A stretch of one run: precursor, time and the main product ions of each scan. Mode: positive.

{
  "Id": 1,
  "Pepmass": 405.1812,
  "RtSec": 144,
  "peakList": [[121.0729, 18], [175.0518, 11], [245.0593, 15], [285.0938, 10], [341.1281, 10], [343.1713, 15], [355.1801, 18], [359.1387, 16], [373.1861, 46], [387.1674, 17], [387.2003, 13], [403.1640, 40], [403.2029, 100], [405.1809, 95]]
}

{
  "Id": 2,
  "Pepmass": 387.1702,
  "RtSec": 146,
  "peakList": [[325.1652, 2], [341.1627, 2], [355.1443, 3], [359.1808, 3], [369.1583, 100], [370.1618, 19], [371.1680, 5], [385.1514, 4], [385.1917, 2], [387.1704, 26]]
}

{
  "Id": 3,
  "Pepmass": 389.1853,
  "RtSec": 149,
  "peakList": [[123.0521, 3], [271.0773, 3], [313.1327, 4], [341.1293, 3], [341.1649, 4], [343.1807, 3], [345.1559, 3], [359.1769, 5], [369.1593, 14], [371.1710, 8], [373.1859, 3], [387.1675, 26], [387.2060, 11], [389.1851, 100]]
}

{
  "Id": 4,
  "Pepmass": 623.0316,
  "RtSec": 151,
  "peakList": [[289.9304, 8], [331.9433, 10], [351.9501, 8], [393.9627, 19], [413.9697, 12], [415.9660, 11], [455.9821, 17], [457.9780, 5], [475.9890, 20], [477.9854, 36], [540.0039, 86], [541.0068, 10], [558.0148, 29], [623.0323, 100]]
}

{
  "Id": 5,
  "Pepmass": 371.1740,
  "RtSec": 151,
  "peakList": [[109.0351, 5], [123.0525, 5], [147.0515, 6], [147.0918, 5], [161.0733, 5], [181.0668, 5], [187.0563, 5], [270.9604, 4], [313.9317, 9], [331.9437, 5], [355.1816, 11], [369.1539, 6], [369.1875, 7], [371.1749, 100]]
}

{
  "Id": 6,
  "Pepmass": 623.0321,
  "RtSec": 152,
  "peakList": [[289.9301, 6], [331.9439, 10], [351.9512, 7], [393.9627, 19], [413.9707, 13], [415.9655, 11], [455.9819, 16], [457.9790, 5], [475.9891, 19], [477.9856, 31], [540.0041, 83], [541.0052, 9], [558.0161, 26], [623.0317, 100]]
}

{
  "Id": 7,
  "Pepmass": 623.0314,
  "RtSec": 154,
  "peakList": [[289.9295, 7], [331.9439, 11], [351.9497, 8], [393.9630, 22], [413.9703, 14], [415.9657, 13], [455.9828, 18], [457.9787, 6], [475.9894, 21], [477.9850, 36], [540.0035, 92], [541.0052, 10], [558.0155, 29], [623.0320, 100]]
}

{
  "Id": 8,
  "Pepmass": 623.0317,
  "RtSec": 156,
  "peakList": [[289.9311, 6], [331.9421, 10], [351.9507, 8], [393.9629, 19], [413.9688, 12], [415.9661, 13], [455.9824, 19], [457.9783, 6], [475.9899, 19], [477.9853, 34], [540.0037, 91], [541.0057, 10], [558.0146, 27], [623.0314, 100]]
}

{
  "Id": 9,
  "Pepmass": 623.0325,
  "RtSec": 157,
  "peakList": [[289.9306, 5], [331.9432, 10], [351.9503, 8], [393.9633, 18], [413.9702, 11], [415.9657, 12], [455.9810, 16], [457.9795, 5], [475.9891, 20], [477.9847, 31], [540.0035, 82], [541.0074, 10], [558.0151, 29], [623.0317, 100]]
}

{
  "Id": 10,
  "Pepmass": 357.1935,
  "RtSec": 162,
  "peakList": [[95.0538, 3], [123.0531, 2], [133.0738, 2], [135.0509, 2], [145.0753, 4], [149.0305, 2], [149.0737, 2], [171.0974, 2], [186.8997, 3], [199.0936, 3], [205.0355, 2], [281.1755, 3], [355.1772, 12], [357.1940, 100]]
}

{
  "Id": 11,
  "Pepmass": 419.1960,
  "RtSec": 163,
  "peakList": [[329.1325, 18], [329.1694, 53], [330.1703, 16], [331.1415, 12], [347.1772, 19], [355.1472, 22], [357.1930, 43], [358.2026, 16], [373.1585, 38], [385.1494, 12], [389.1867, 19], [391.1701, 47], [417.1796, 29], [419.1974, 100]]
}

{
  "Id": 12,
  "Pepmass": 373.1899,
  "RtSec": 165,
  "peakList": [[157.0755, 2], [161.0740, 2], [243.9115, 2], [247.9175, 5], [285.9380, 2], [311.9351, 2], [313.1269, 2], [327.1492, 4], [345.1943, 2], [353.1562, 2], [353.9460, 2], [355.1813, 6], [371.1726, 27], [373.1887, 100]]
}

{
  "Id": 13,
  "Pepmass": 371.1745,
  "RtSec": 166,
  "peakList": [[175.0898, 6], [206.9069, 5], [247.9187, 9], [270.9593, 5], [271.1265, 5], [276.9696, 6], [297.9825, 8], [308.9855, 5], [343.1750, 6], [355.1837, 6], [355.9437, 7], [369.1585, 11], [369.1972, 10], [371.1729, 100]]
}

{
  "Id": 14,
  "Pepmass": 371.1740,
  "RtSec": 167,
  "peakList": [[137.0683, 5], [229.9102, 4], [233.0949, 8], [247.9178, 9], [299.1178, 6], [313.9294, 4], [331.9510, 4], [339.1438, 7], [341.1609, 6], [343.1802, 5], [355.1788, 8], [355.9423, 4], [369.1587, 21], [371.1720, 100]]
}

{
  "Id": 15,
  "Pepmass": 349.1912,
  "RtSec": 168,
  "peakList": [[119.0560, 56], [131.0582, 61], [133.0742, 55], [135.0547, 61], [143.0580, 56], [145.0759, 100], [149.0707, 56], [157.0765, 72], [159.0930, 64], [161.0720, 68], [163.0524, 75], [173.0744, 57], [177.0695, 64], [201.1082, 52]]
}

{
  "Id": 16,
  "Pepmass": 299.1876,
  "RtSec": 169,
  "peakList": [[105.0396, 80], [119.0573, 78], [131.0588, 78], [133.0741, 60], [145.0760, 95], [147.0914, 68], [157.0768, 86], [159.0928, 76], [161.0717, 59], [177.0684, 64], [197.1123, 85], [253.1789, 98], [281.1751, 100], [299.1882, 97]]
}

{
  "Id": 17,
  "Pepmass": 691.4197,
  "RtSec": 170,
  "peakList": [[355.1775, 11], [356.1827, 2], [357.1942, 100], [358.1979, 22], [359.2036, 4], [361.1886, 2], [373.1922, 5]]
}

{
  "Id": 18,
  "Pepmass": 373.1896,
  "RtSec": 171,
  "peakList": [[74.8965, 3], [203.0661, 3], [247.9176, 8], [259.1122, 3], [317.1534, 3], [327.1484, 3], [341.1592, 3], [343.1733, 5], [345.1964, 3], [353.9573, 3], [355.1760, 8], [371.1724, 27], [371.2116, 9], [373.1905, 100]]
}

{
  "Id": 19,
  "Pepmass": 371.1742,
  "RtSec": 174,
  "peakList": [[167.0836, 7], [201.0668, 10], [213.0694, 10], [229.9031, 7], [243.1194, 8], [247.9177, 14], [289.1278, 7], [331.9416, 7], [339.1477, 21], [353.9470, 7], [354.1674, 12], [355.1760, 12], [369.1585, 33], [371.1726, 100]]
}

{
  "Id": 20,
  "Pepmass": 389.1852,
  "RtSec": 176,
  "peakList": [[186.0427, 6], [188.0235, 8], [189.0327, 6], [341.1666, 5], [345.1614, 5], [355.1712, 7], [359.1704, 8], [361.1950, 6], [369.1530, 5], [371.1739, 21], [373.1868, 9], [387.1714, 32], [387.2063, 37], [389.1857, 100]]
}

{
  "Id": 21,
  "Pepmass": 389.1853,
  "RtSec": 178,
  "peakList": [[159.0555, 4], [188.0246, 7], [191.0472, 4], [233.0978, 19], [315.1464, 4], [329.1593, 5], [341.1624, 8], [359.1768, 9], [361.1892, 5], [371.1730, 15], [372.1801, 5], [387.1688, 29], [387.2058, 94], [389.1862, 100]]
}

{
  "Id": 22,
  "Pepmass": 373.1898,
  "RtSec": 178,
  "peakList": [[100.9400, 1], [123.0542, 1], [158.0829, 1], [243.9212, 1], [247.9176, 3], [297.9825, 1], [311.9334, 1], [313.9264, 1], [355.1801, 3], [355.9477, 1], [357.1569, 3], [357.1964, 2], [371.1734, 14], [373.1902, 100]]
}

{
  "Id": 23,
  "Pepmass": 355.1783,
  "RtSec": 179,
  "peakList": [[107.0540, 6], [109.0340, 9], [131.0595, 6], [132.0636, 7], [135.0520, 8], [145.0753, 14], [151.0482, 6], [157.0786, 6], [189.1088, 6], [191.0562, 7], [196.0621, 6], [339.1865, 8], [353.1725, 8], [355.1785, 100]]
}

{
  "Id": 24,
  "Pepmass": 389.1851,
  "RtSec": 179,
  "peakList": [[188.0229, 5], [233.0996, 22], [271.1164, 6], [315.1487, 5], [343.1766, 6], [355.1409, 5], [359.1797, 5], [361.1902, 7], [371.1746, 71], [372.1804, 20], [373.1852, 6], [387.1708, 31], [387.2054, 45], [389.1852, 100]]
}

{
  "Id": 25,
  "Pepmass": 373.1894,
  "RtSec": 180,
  "peakList": [[120.9470, 1], [161.0743, 1], [247.9199, 1], [287.9759, 1], [308.9771, 1], [317.9931, 1], [329.1576, 1], [353.9512, 1], [355.1783, 2], [355.9449, 1], [357.1530, 1], [357.1920, 2], [371.1736, 22], [373.1899, 100]]
}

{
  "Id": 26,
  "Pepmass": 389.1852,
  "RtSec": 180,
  "peakList": [[217.0676, 9], [219.0816, 6], [233.0963, 13], [247.1481, 21], [287.1056, 8], [315.1483, 9], [329.1617, 7], [343.1772, 9], [371.1740, 59], [372.1771, 20], [373.1845, 8], [387.1696, 42], [387.2041, 32], [389.1854, 100]]
}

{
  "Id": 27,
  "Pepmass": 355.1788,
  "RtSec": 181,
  "peakList": [[133.0757, 13], [135.0543, 8], [145.0687, 8], [147.0929, 9], [149.1147, 8], [150.0745, 9], [157.0775, 13], [159.0590, 14], [159.0923, 11], [163.0904, 8], [173.0770, 10], [226.1553, 10], [353.1595, 11], [355.1795, 100]]
}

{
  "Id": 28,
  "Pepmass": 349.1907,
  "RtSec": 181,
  "peakList": [[105.0402, 77], [119.0565, 60], [131.0579, 57], [133.0744, 100], [135.0539, 48], [145.0745, 50], [147.0546, 48], [147.0905, 54], [149.0709, 73], [157.0754, 57], [159.0938, 46], [161.0719, 46], [175.0904, 51], [177.0696, 57]]
}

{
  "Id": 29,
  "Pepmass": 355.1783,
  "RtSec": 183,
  "peakList": [[95.0542, 5], [118.0460, 4], [121.0366, 4], [131.0538, 4], [133.0761, 5], [137.0679, 4], [149.0726, 5], [175.0904, 4], [177.0695, 4], [187.0936, 4], [195.0642, 4], [299.1962, 4], [353.1638, 9], [355.1794, 100]]
}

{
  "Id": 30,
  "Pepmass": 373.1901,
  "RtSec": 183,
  "peakList": [[145.0764, 1], [313.9270, 1], [327.1447, 1], [355.1776, 15], [356.1808, 3], [357.1913, 1], [371.1744, 7], [373.1898, 100]]
}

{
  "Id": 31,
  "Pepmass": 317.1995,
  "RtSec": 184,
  "peakList": [[105.0389, 90], [119.0569, 96], [121.0727, 83], [131.0576, 79], [133.0746, 100], [145.0757, 97], [147.0554, 65], [157.0764, 67], [159.0924, 82], [161.0719, 95], [171.0938, 68], [175.0890, 78], [177.0694, 67], [183.0954, 77]]
}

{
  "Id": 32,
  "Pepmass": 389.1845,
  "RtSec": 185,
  "peakList": [[163.0551, 7], [175.0533, 6], [177.0761, 6], [271.1144, 6], [303.1512, 6], [315.1490, 13], [317.1611, 7], [341.1639, 10], [357.1936, 8], [359.1731, 6], [371.1767, 22], [387.1674, 37], [387.2023, 54], [389.1845, 100]]
}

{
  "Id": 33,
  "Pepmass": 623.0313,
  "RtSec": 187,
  "peakList": [[289.9307, 5], [331.9430, 8], [351.9499, 6], [393.9624, 16], [413.9709, 9], [415.9656, 11], [455.9818, 16], [457.9783, 5], [475.9897, 18], [477.9854, 30], [540.0040, 82], [541.0070, 11], [558.0156, 27], [623.0322, 100]]
}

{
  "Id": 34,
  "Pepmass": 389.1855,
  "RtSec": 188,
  "peakList": [[145.0762, 14], [188.0248, 12], [257.1038, 10], [273.0956, 8], [299.1470, 9], [341.1673, 10], [343.1733, 14], [355.1784, 13], [357.1562, 16], [371.1713, 21], [372.1769, 9], [387.1714, 57], [387.2049, 60], [389.1860, 100]]
}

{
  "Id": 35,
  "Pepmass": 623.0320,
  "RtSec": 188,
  "peakList": [[289.9293, 6], [331.9430, 9], [351.9504, 7], [393.9626, 20], [413.9703, 12], [415.9659, 12], [455.9821, 16], [457.9784, 6], [475.9891, 19], [477.9851, 33], [540.0042, 88], [541.0067, 11], [558.0151, 27], [623.0321, 100]]
}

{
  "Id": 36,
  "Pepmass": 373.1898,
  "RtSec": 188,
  "peakList": [[187.0514, 1], [201.0684, 1], [243.1209, 4], [257.1003, 1], [271.1155, 1], [339.1482, 3], [339.1810, 1], [345.1880, 1], [355.1787, 19], [356.1810, 3], [357.1574, 1], [357.1925, 3], [371.1746, 13], [373.1895, 100]]
}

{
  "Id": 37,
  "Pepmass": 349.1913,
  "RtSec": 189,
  "peakList": [[105.0395, 72], [119.0567, 100], [131.0582, 63], [133.0745, 76], [135.0537, 73], [145.0760, 98], [157.0759, 68], [159.0936, 64], [161.0721, 63], [169.0784, 57], [171.0925, 62], [183.0954, 62], [197.1123, 71], [213.1073, 59]]
}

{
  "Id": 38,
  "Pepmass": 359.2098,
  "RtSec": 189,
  "peakList": [[95.0170, 3], [105.0413, 2], [119.0571, 5], [145.0769, 5], [159.0933, 3], [163.0500, 2], [173.1106, 2], [175.0875, 2], [183.0921, 3], [296.9278, 2], [315.2184, 10], [316.2203, 3], [357.1941, 39], [359.2092, 100]]
}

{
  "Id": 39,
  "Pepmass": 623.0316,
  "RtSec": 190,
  "peakList": [[289.9298, 6], [331.9431, 10], [351.9516, 7], [393.9634, 17], [413.9698, 11], [415.9653, 11], [455.9821, 15], [457.9793, 5], [475.9904, 18], [477.9853, 30], [540.0034, 81], [541.0066, 10], [558.0143, 27], [623.0319, 100]]
}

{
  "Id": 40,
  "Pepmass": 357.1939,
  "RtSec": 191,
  "peakList": [[107.0548, 6], [109.0703, 5], [133.0746, 6], [149.0698, 6], [155.0583, 4], [188.0755, 4], [241.1049, 4], [273.1276, 5], [312.8993, 4], [315.1424, 6], [339.1827, 7], [341.1661, 4], [355.1759, 31], [357.1947, 100]]
}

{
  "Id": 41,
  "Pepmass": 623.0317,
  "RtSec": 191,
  "peakList": [[289.9288, 6], [331.9438, 9], [351.9502, 6], [393.9631, 20], [413.9706, 12], [415.9666, 12], [455.9825, 15], [457.9777, 5], [475.9886, 19], [477.9845, 33], [540.0041, 84], [541.0082, 10], [558.0150, 26], [623.0318, 100]]
}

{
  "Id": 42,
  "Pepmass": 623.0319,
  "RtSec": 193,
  "peakList": [[289.9301, 6], [331.9435, 9], [351.9494, 7], [393.9626, 20], [413.9696, 12], [415.9655, 11], [455.9821, 18], [457.9788, 4], [475.9894, 18], [477.9852, 30], [540.0042, 85], [541.0069, 9], [558.0142, 28], [623.0320, 100]]
}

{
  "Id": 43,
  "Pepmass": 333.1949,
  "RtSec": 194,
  "peakList": [[105.0392, 83], [119.0572, 57], [131.0579, 67], [133.0740, 49], [135.0531, 54], [143.0595, 85], [145.0772, 48], [147.0909, 50], [149.0720, 52], [157.0770, 80], [159.0938, 79], [161.0716, 55], [173.0744, 61], [175.0889, 100]]
}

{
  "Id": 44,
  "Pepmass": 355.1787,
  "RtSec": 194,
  "peakList": [[93.0381, 7], [95.0550, 6], [119.0576, 5], [121.0727, 6], [133.0739, 5], [147.0564, 9], [175.0863, 5], [177.1076, 7], [178.0413, 5], [183.9900, 5], [187.0905, 8], [339.1839, 12], [353.1645, 11], [355.1780, 100]]
}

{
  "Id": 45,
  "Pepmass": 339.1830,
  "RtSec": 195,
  "peakList": [[93.0352, 6], [121.0725, 7], [131.0562, 6], [133.0747, 8], [137.0695, 6], [145.0769, 5], [147.0963, 6], [155.0315, 5], [157.0773, 6], [159.0567, 6], [159.0948, 5], [175.0870, 7], [188.8957, 6], [339.1823, 100]]
}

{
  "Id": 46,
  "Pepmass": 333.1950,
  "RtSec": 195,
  "peakList": [[105.0389, 70], [107.0558, 59], [119.0573, 75], [121.0739, 54], [131.0590, 63], [133.0742, 80], [135.0530, 63], [143.0602, 84], [145.0758, 100], [149.0713, 80], [157.0777, 75], [161.0715, 60], [175.0891, 100], [177.0681, 70]]
}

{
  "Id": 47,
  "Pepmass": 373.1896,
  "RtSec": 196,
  "peakList": [[107.0578, 1], [173.0310, 1], [188.0239, 6], [189.0304, 3], [243.0802, 2], [255.1178, 2], [311.1471, 2], [339.1491, 2], [353.1597, 2], [355.1779, 6], [356.1827, 1], [357.1931, 2], [371.1749, 12], [373.1899, 100]]
}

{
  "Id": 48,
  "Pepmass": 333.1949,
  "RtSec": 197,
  "peakList": [[105.0400, 62], [119.0568, 92], [131.0580, 49], [133.0741, 100], [135.0532, 58], [143.0599, 61], [145.0756, 71], [147.0915, 60], [149.0705, 54], [157.0766, 70], [159.0928, 60], [171.0938, 51], [173.0737, 45], [175.0891, 66]]
}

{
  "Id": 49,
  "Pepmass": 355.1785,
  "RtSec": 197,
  "peakList": [[119.0571, 13], [133.0732, 10], [145.0735, 11], [147.0528, 8], [149.0687, 10], [163.1252, 8], [169.0668, 12], [171.0931, 9], [261.1263, 9], [296.1609, 8], [301.1257, 8], [339.1857, 10], [353.1624, 10], [355.1778, 100]]
}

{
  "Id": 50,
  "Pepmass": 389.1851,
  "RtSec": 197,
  "peakList": [[188.0226, 19], [189.0313, 7], [229.0662, 5], [230.0733, 5], [233.1008, 4], [241.0588, 5], [259.1220, 5], [327.1477, 5], [343.1821, 9], [357.1869, 4], [371.1757, 9], [387.1689, 33], [387.2049, 61], [389.1859, 100]]
}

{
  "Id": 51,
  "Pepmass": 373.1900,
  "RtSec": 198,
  "peakList": [[157.0777, 2], [161.0709, 2], [188.0239, 6], [189.0256, 2], [199.0536, 2], [241.1007, 2], [243.0836, 2], [283.1145, 2], [353.1611, 2], [355.1791, 9], [357.1507, 2], [357.1930, 4], [371.1735, 12], [373.1899, 100]]
}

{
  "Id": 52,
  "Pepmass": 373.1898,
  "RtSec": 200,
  "peakList": [[107.0524, 1], [149.0719, 2], [159.0947, 2], [173.0344, 2], [241.1036, 1], [247.9118, 1], [311.1470, 2], [341.1611, 2], [345.1956, 2], [353.1576, 2], [355.1797, 5], [357.1937, 4], [371.1761, 14], [373.1897, 100]]
}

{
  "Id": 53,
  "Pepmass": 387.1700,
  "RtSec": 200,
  "peakList": [[131.0611, 17], [143.0596, 17], [173.0699, 16], [175.0483, 21], [203.0498, 31], [233.0978, 17], [259.1173, 17], [329.1588, 17], [343.1368, 20], [343.1778, 25], [357.1545, 21], [359.1768, 21], [385.1896, 41], [387.1681, 100]]
}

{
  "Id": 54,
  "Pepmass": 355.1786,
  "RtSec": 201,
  "peakList": [[90.9430, 6], [105.0370, 4], [133.0365, 5], [134.0806, 4], [135.0865, 4], [147.0547, 5], [157.0773, 5], [165.0652, 4], [173.0738, 4], [231.1145, 4], [339.1827, 12], [340.1893, 4], [353.1604, 13], [355.1778, 100]]
}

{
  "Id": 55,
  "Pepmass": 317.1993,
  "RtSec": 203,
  "peakList": [[105.0392, 100], [107.0550, 78], [119.0566, 70], [131.0582, 66], [133.0744, 82], [143.0597, 60], [145.0759, 99], [147.0557, 63], [157.0770, 72], [159.0922, 66], [161.0729, 69], [175.0894, 98], [189.1067, 55], [253.1793, 73]]
}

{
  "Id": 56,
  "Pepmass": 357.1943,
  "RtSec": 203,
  "peakList": [[111.0553, 2], [133.0713, 2], [135.0521, 2], [147.0585, 2], [159.0530, 2], [159.0980, 2], [161.1111, 2], [187.0867, 2], [214.0890, 3], [327.1762, 2], [339.1806, 8], [340.1868, 2], [355.1776, 20], [357.1944, 100]]
}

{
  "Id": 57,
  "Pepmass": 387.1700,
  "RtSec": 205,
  "peakList": [[119.0567, 9], [131.0576, 10], [157.0739, 10], [188.0235, 10], [287.1050, 9], [311.1465, 10], [313.1291, 100], [327.1507, 9], [341.1656, 9], [343.1763, 10], [361.1901, 11], [371.1743, 14], [385.1889, 26], [387.1684, 42]]
}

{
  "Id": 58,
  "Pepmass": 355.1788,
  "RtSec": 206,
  "peakList": [[95.0527, 3], [105.0381, 3], [143.0578, 5], [144.0677, 3], [147.0538, 6], [159.0931, 3], [163.0847, 4], [195.0661, 3], [207.0413, 3], [217.1045, 3], [229.0783, 3], [339.1822, 8], [353.1599, 4], [355.1783, 100]]
}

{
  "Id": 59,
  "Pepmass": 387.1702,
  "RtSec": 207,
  "peakList": [[105.0392, 14], [161.0721, 14], [188.0209, 28], [287.0806, 13], [313.1286, 20], [331.1420, 13], [341.1616, 27], [343.1771, 18], [357.1950, 14], [359.1783, 14], [369.1582, 14], [371.1735, 31], [385.1899, 48], [387.1724, 100]]
}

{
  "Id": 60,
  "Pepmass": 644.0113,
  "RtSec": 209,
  "peakList": [[151.0852, 5], [313.1296, 100], [314.1308, 12], [315.1431, 6], [327.2172, 6], [339.1826, 7], [341.1960, 7], [355.1793, 10], [357.1896, 11], [373.1837, 6], [602.0186, 10], [603.0196, 6], [622.0306, 6], [644.0114, 29]]
}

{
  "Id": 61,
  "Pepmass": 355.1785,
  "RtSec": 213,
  "peakList": [[107.0570, 3], [121.0716, 4], [123.0519, 4], [125.0664, 2], [133.0735, 2], [135.0537, 4], [140.9993, 2], [145.0751, 4], [147.0868, 3], [161.0724, 3], [213.1060, 2], [339.1820, 7], [353.1666, 7], [355.1780, 100]]
}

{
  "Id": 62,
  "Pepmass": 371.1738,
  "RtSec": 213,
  "peakList": [[109.0350, 6], [175.0477, 8], [187.0511, 6], [188.0241, 7], [199.0206, 6], [247.9144, 15], [299.1548, 6], [315.1471, 7], [341.1596, 10], [343.1415, 18], [355.1794, 19], [369.1549, 15], [369.1956, 9], [371.1766, 100]]
}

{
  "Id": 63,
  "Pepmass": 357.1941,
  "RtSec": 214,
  "peakList": [[79.0193, 1], [107.0561, 2], [109.0321, 1], [135.0897, 1], [137.0336, 1], [145.0746, 1], [157.0773, 1], [187.0914, 1], [200.0737, 1], [329.1953, 1], [339.1820, 5], [340.1892, 2], [355.1799, 26], [357.1931, 100]]
}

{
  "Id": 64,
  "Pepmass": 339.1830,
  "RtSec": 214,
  "peakList": [[121.0739, 6], [133.0735, 4], [145.0757, 4], [147.0872, 4], [149.0707, 5], [157.0756, 4], [163.0886, 3], [173.0755, 3], [175.0927, 6], [185.1143, 4], [209.0607, 4], [241.0551, 3], [296.3183, 4], [339.1812, 100]]
}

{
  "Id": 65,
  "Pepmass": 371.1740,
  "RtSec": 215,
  "peakList": [[100.9405, 13], [147.0539, 8], [147.0920, 8], [163.0510, 10], [227.0858, 11], [241.1041, 9], [271.1149, 8], [288.9762, 8], [337.1636, 8], [353.1555, 8], [355.1812, 20], [369.1585, 24], [369.2049, 9], [371.1744, 100]]
}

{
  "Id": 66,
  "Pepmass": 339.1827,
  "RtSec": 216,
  "peakList": [[93.0367, 4], [95.0566, 3], [107.0551, 3], [109.0366, 3], [120.0609, 3], [121.0739, 3], [125.0693, 3], [133.0752, 3], [135.0885, 3], [145.0748, 3], [147.0916, 3], [159.0925, 3], [337.1606, 3], [339.1819, 100]]
}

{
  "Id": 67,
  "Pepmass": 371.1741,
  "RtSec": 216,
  "peakList": [[174.0410, 8], [202.0395, 15], [241.0997, 7], [269.9206, 7], [327.1481, 7], [339.1447, 8], [341.1612, 8], [343.1767, 20], [345.1931, 9], [355.1780, 18], [355.9497, 9], [369.1570, 19], [369.1949, 14], [371.1732, 100]]
}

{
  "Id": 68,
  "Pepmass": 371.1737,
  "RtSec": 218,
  "peakList": [[95.0165, 5], [105.0405, 7], [107.0518, 5], [143.0603, 6], [174.0410, 6], [243.9202, 5], [247.9163, 6], [327.1465, 14], [343.1806, 10], [353.1671, 6], [355.1803, 10], [369.1602, 10], [369.1941, 9], [371.1755, 100]]
}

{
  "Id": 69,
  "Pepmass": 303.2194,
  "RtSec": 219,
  "peakList": [[105.0391, 84], [107.0547, 100], [119.0562, 54], [131.0573, 44], [133.0739, 76], [145.0741, 52], [147.0910, 92], [157.0770, 51], [159.0929, 75], [163.0876, 64], [171.0943, 43], [173.1107, 42], [175.0884, 52], [303.2219, 43]]
}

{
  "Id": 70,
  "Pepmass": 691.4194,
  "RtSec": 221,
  "peakList": [[355.1778, 13], [356.1819, 4], [357.1941, 100], [358.1977, 22], [359.2010, 4], [373.1929, 3]]
}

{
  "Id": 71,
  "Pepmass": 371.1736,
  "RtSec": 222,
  "peakList": [[109.0692, 12], [133.0740, 12], [135.0558, 14], [145.0765, 11], [173.1108, 17], [185.1125, 18], [273.1704, 11], [327.1481, 12], [353.1680, 13], [355.1772, 23], [355.2555, 57], [369.1553, 17], [369.1917, 10], [371.1722, 100]]
}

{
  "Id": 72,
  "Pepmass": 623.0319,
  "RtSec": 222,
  "peakList": [[289.9309, 5], [331.9434, 9], [351.9508, 7], [393.9630, 17], [413.9700, 11], [415.9663, 11], [455.9827, 16], [457.9797, 6], [475.9897, 15], [477.9848, 30], [540.0040, 79], [541.0068, 9], [558.0157, 23], [623.0315, 100]]
}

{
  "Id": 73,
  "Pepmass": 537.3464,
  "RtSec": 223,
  "peakList": [[110.0411, 35], [156.0524, 100], [337.2411, 17], [342.1999, 15], [492.3183, 79], [493.3235, 27], [510.3290, 73], [511.3316, 21], [519.3356, 28], [519.8360, 24], [528.3411, 86], [528.8412, 25], [529.3429, 26], [537.3450, 84]]
}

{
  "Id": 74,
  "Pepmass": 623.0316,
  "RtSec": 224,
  "peakList": [[289.9304, 6], [331.9435, 9], [351.9508, 6], [393.9631, 16], [413.9691, 11], [415.9663, 11], [455.9821, 15], [457.9795, 5], [475.9898, 17], [477.9856, 30], [540.0036, 79], [541.0070, 9], [558.0149, 27], [623.0312, 100]]
}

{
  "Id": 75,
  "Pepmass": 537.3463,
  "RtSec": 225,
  "peakList": [[110.0415, 49], [156.0527, 83], [337.2419, 13], [355.1764, 18], [492.3181, 74], [493.3245, 30], [510.3333, 62], [510.8259, 13], [511.3319, 25], [519.3421, 19], [528.3378, 100], [528.8436, 23], [529.3418, 29], [537.3447, 65]]
}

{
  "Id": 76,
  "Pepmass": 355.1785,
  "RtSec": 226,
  "peakList": [[355.1783, 100]]
}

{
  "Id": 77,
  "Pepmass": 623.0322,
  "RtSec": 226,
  "peakList": [[289.9308, 5], [331.9427, 9], [351.9500, 7], [393.9622, 16], [413.9702, 11], [415.9655, 11], [455.9809, 14], [475.9884, 15], [477.9848, 29], [478.9857, 4], [540.0033, 78], [541.0074, 9], [558.0151, 25], [623.0316, 100]]
}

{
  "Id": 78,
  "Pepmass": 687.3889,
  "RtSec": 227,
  "peakList": [[325.1308, 13], [326.1326, 4], [339.1456, 5], [339.1820, 4], [341.1987, 5], [353.1610, 4], [355.1786, 100], [356.1814, 23], [357.1936, 11], [371.1742, 23], [372.1786, 3], [373.1876, 4], [685.3696, 6], [687.3824, 2]]
}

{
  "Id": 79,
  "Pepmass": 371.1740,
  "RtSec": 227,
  "peakList": [[188.0235, 10], [203.1238, 2], [227.0860, 4], [311.1496, 9], [313.1292, 2], [325.1297, 100], [326.1331, 15], [327.1366, 3], [339.1459, 23], [340.1500, 3], [353.1627, 2], [371.1740, 5]]
}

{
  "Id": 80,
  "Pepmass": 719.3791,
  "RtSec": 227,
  "peakList": [[188.0235, 4], [227.0865, 3], [311.1502, 8], [325.1302, 49], [326.1328, 9], [339.1455, 8], [353.1631, 9], [354.1683, 3], [355.1768, 2], [369.1584, 4], [371.1742, 100], [372.1775, 22], [373.1880, 11]]
}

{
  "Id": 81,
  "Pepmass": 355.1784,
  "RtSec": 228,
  "peakList": [[95.0532, 2], [109.0719, 3], [131.0576, 2], [133.0738, 2], [135.0533, 1], [145.0753, 2], [163.0531, 3], [177.0692, 2], [203.0857, 1], [217.1022, 2], [314.1986, 4], [339.1804, 2], [353.1619, 2], [355.1782, 100]]
}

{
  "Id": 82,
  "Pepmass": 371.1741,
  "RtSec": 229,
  "peakList": [[133.0753, 2], [188.0229, 13], [203.1233, 2], [227.0869, 3], [255.0824, 4], [311.1496, 8], [313.1317, 2], [325.1295, 100], [326.1336, 17], [339.1455, 23], [340.1470, 6], [353.1647, 4], [369.1582, 5], [371.1747, 20]]
}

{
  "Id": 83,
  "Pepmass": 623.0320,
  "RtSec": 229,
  "peakList": [[289.9295, 4], [331.9422, 7], [351.9506, 5], [393.9633, 14], [413.9704, 9], [415.9657, 10], [455.9818, 13], [457.9782, 5], [475.9890, 17], [477.9843, 27], [540.0034, 74], [541.0054, 8], [558.0148, 26], [623.0315, 100]]
}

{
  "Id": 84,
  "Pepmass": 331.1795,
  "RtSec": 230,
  "peakList": [[105.0389, 78], [119.0564, 59], [131.0590, 73], [133.0742, 78], [135.0529, 69], [143.0601, 54], [145.0747, 85], [147.0905, 52], [149.0708, 64], [161.0726, 62], [171.0936, 71], [173.0732, 52], [175.0892, 57], [177.0684, 100]]
}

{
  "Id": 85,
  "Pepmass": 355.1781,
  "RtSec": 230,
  "peakList": [[91.0204, 1], [95.0175, 1], [96.0488, 1], [107.0535, 1], [109.0699, 1], [149.0341, 1], [157.0778, 1], [183.0963, 1], [221.1146, 1], [337.1636, 1], [339.1815, 1], [341.1728, 1], [353.1626, 3], [355.1788, 100]]
}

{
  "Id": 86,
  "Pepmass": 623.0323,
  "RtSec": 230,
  "peakList": [[289.9303, 6], [331.9436, 8], [351.9502, 8], [393.9631, 15], [413.9709, 10], [415.9657, 10], [455.9830, 16], [457.9780, 5], [475.9893, 17], [477.9849, 30], [540.0037, 80], [541.0070, 8], [558.0144, 25], [623.0317, 100]]
}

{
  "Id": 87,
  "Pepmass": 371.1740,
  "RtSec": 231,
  "peakList": [[188.0233, 49], [189.0306, 6], [199.0531, 11], [213.0701, 6], [309.1326, 5], [311.1490, 9], [325.1298, 100], [326.1338, 17], [337.1283, 18], [339.1464, 23], [351.1474, 9], [353.1600, 7], [369.1600, 6], [371.1745, 24]]
}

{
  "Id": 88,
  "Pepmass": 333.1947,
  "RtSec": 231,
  "peakList": [[107.0544, 49], [119.0570, 50], [121.0730, 55], [133.0743, 58], [135.0535, 54], [145.0751, 70], [147.0553, 58], [147.0916, 47], [149.0708, 57], [157.0766, 58], [159.0930, 59], [171.0934, 51], [175.0894, 56], [177.0675, 100]]
}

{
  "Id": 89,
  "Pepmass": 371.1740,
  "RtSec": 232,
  "peakList": [[188.0233, 9], [203.1232, 2], [227.0862, 4], [255.0818, 3], [311.1492, 9], [313.1288, 2], [325.1297, 100], [326.1335, 15], [327.1348, 2], [339.1462, 21], [340.1508, 3], [353.1627, 7], [371.1721, 6]]
}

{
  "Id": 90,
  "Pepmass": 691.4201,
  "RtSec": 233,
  "peakList": [[188.0230, 5], [311.1498, 11], [325.1297, 52], [326.1336, 13], [339.1472, 6], [341.1991, 7], [343.2142, 40], [344.2174, 9], [353.1633, 23], [354.1669, 7], [355.1770, 4], [371.1737, 100], [372.1774, 24], [373.1841, 5]]
}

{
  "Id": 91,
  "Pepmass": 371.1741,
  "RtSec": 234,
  "peakList": [[187.0157, 2], [188.0242, 13], [203.1240, 3], [227.0872, 3], [311.1498, 10], [312.1499, 2], [313.1309, 3], [325.1293, 100], [326.1346, 16], [327.1363, 3], [339.1465, 23], [340.1508, 3], [353.1624, 8], [371.1742, 13]]
}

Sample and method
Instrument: maXis
Preparation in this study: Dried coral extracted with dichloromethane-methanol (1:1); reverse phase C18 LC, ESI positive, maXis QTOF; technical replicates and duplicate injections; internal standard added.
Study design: Crude extracts of Sarcophyton soft corals collected around Palau were profiled by LC-MS/MS to explore cembranoid diterpene chemistry. Samples cover two species and genetic clades from several reef sites, alongside reference cembranoid standards and blanks.
Material: cembrane diterpene reference compounds
Extract: dichloromethane-methanol (1:1)
Method: C18 reverse phase, ESI positive, maXis
Run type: standard
Project: Sarcophyton coral samples from Palau
Keywords: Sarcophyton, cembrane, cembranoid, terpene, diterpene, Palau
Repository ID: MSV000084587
